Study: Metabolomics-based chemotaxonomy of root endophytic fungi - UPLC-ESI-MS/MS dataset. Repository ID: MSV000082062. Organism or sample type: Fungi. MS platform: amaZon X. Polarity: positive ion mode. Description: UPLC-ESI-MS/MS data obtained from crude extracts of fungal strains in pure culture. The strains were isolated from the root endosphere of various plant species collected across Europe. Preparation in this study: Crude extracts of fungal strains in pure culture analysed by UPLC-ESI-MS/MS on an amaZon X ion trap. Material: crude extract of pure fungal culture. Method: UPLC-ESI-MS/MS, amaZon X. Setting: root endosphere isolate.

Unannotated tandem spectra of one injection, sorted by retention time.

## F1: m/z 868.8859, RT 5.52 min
m/z: 378.245 | I: 7; m/z: 380.304 | I: 8; m/z: 396.310 | I: 5;
m/z: 414.295 | I: 9; m/z: 415.289 | I: 5; m/z: 416.408 | I: 11;
m/z: 426.349 | I: 5; m/z: 722.404 | I: 26; m/z: 723.398 | I: 27;
m/z: 724.394 | I: 42; m/z: 850.450 | I: 100; m/z: 851.455 | I: 60;
m/z: 852.417 | I: 12; m/z: 866.514 | I: 67

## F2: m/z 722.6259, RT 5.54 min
m/z: 380.338 | I: 11; m/z: 396.386 | I: 12; m/z: 398.353 | I: 34;
m/z: 399.308 | I: 12; m/z: 414.352 | I: 48; m/z: 415.301 | I: 20;
m/z: 416.280 | I: 8; m/z: 576.292 | I: 60; m/z: 577.334 | I: 31;
m/z: 578.297 | I: 14; m/z: 704.348 | I: 100; m/z: 705.348 | I: 54;
m/z: 706.300 | I: 11; m/z: 720.355 | I: 18

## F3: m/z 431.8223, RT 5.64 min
m/z: 126.164 | I: 2; m/z: 128.067 | I: 3; m/z: 161.138 | I: 3;
m/z: 173.145 | I: 4; m/z: 328.291 | I: 3; m/z: 342.188 | I: 3;
m/z: 343.271 | I: 3; m/z: 356.245 | I: 10; m/z: 357.272 | I: 28;
m/z: 358.272 | I: 36; m/z: 359.267 | I: 15; m/z: 414.236 | I: 6;
m/z: 415.310 | I: 2; m/z: 430.299 | I: 100

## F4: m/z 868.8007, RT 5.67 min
m/z: 398.368 | I: 53; m/z: 399.313 | I: 44; m/z: 400.325 | I: 7;
m/z: 706.404 | I: 80; m/z: 707.416 | I: 89; m/z: 708.415 | I: 31;
m/z: 722.419 | I: 46; m/z: 723.410 | I: 100; m/z: 724.379 | I: 41

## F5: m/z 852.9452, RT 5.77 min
m/z: 381.216 | I: 5; m/z: 398.330 | I: 37; m/z: 399.367 | I: 15;
m/z: 561.323 | I: 10; m/z: 706.411 | I: 74; m/z: 707.404 | I: 100;
m/z: 708.365 | I: 34; m/z: 708.545 | I: 6

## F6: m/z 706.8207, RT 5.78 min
m/z: 339.334 | I: 3; m/z: 380.201 | I: 4; m/z: 398.327 | I: 41;
m/z: 399.319 | I: 33; m/z: 400.442 | I: 2; m/z: 560.278 | I: 100;
m/z: 561.354 | I: 55; m/z: 562.316 | I: 23; m/z: 563.303 | I: 3;
m/z: 623.772 | I: 3; m/z: 688.960 | I: 3; m/z: 690.116 | I: 4

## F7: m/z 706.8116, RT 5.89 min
m/z: 380.308 | I: 6; m/z: 381.276 | I: 7; m/z: 382.335 | I: 6;
m/z: 398.322 | I: 68; m/z: 399.319 | I: 44; m/z: 400.348 | I: 9;
m/z: 413.147 | I: 4; m/z: 560.377 | I: 100; m/z: 561.326 | I: 51;
m/z: 562.244 | I: 14; m/z: 562.426 | I: 8; m/z: 629.084 | I: 4;
m/z: 659.710 | I: 6; m/z: 687.866 | I: 3

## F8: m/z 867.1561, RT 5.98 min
m/z: 380.138 | I: 2; m/z: 398.322 | I: 25; m/z: 399.340 | I: 4;
m/z: 706.384 | I: 47; m/z: 707.396 | I: 29; m/z: 708.467 | I: 9;
m/z: 720.460 | I: 6; m/z: 721.446 | I: 4; m/z: 722.386 | I: 45;
m/z: 723.363 | I: 15; m/z: 847.379 | I: 3; m/z: 850.490 | I: 6;
m/z: 864.610 | I: 100; m/z: 865.534 | I: 59

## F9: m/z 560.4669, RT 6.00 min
m/z: 380.357 | I: 14; m/z: 381.362 | I: 4; m/z: 398.314 | I: 100;
m/z: 399.345 | I: 33; m/z: 400.308 | I: 7; m/z: 487.091 | I: 4;
m/z: 499.131 | I: 7; m/z: 515.173 | I: 6; m/z: 527.465 | I: 4;
m/z: 541.221 | I: 13; m/z: 542.177 | I: 13; m/z: 542.853 | I: 6;
m/z: 543.153 | I: 15; m/z: 544.194 | I: 9

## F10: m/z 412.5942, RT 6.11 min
m/z: 126.115 | I: 11; m/z: 173.101 | I: 14; m/z: 190.020 | I: 29;
m/z: 267.157 | I: 31; m/z: 283.146 | I: 32; m/z: 340.135 | I: 11;
m/z: 380.271 | I: 14; m/z: 382.262 | I: 13; m/z: 394.128 | I: 21;
m/z: 395.206 | I: 18; m/z: 396.272 | I: 19; m/z: 397.270 | I: 100;
m/z: 398.223 | I: 26; m/z: 410.271 | I: 30

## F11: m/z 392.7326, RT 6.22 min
m/z: 373.183 | I: 5; m/z: 374.191 | I: 3; m/z: 375.152 | I: 6;
m/z: 377.263 | I: 60; m/z: 378.231 | I: 17; m/z: 379.245 | I: 100

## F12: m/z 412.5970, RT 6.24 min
m/z: 195.051 | I: 17; m/z: 267.033 | I: 20; m/z: 283.087 | I: 48;
m/z: 284.217 | I: 34; m/z: 290.092 | I: 33; m/z: 301.080 | I: 23;
m/z: 354.022 | I: 18; m/z: 375.294 | I: 24; m/z: 393.142 | I: 100;
m/z: 394.213 | I: 75; m/z: 395.173 | I: 81; m/z: 396.117 | I: 21;
m/z: 396.302 | I: 33; m/z: 397.197 | I: 36
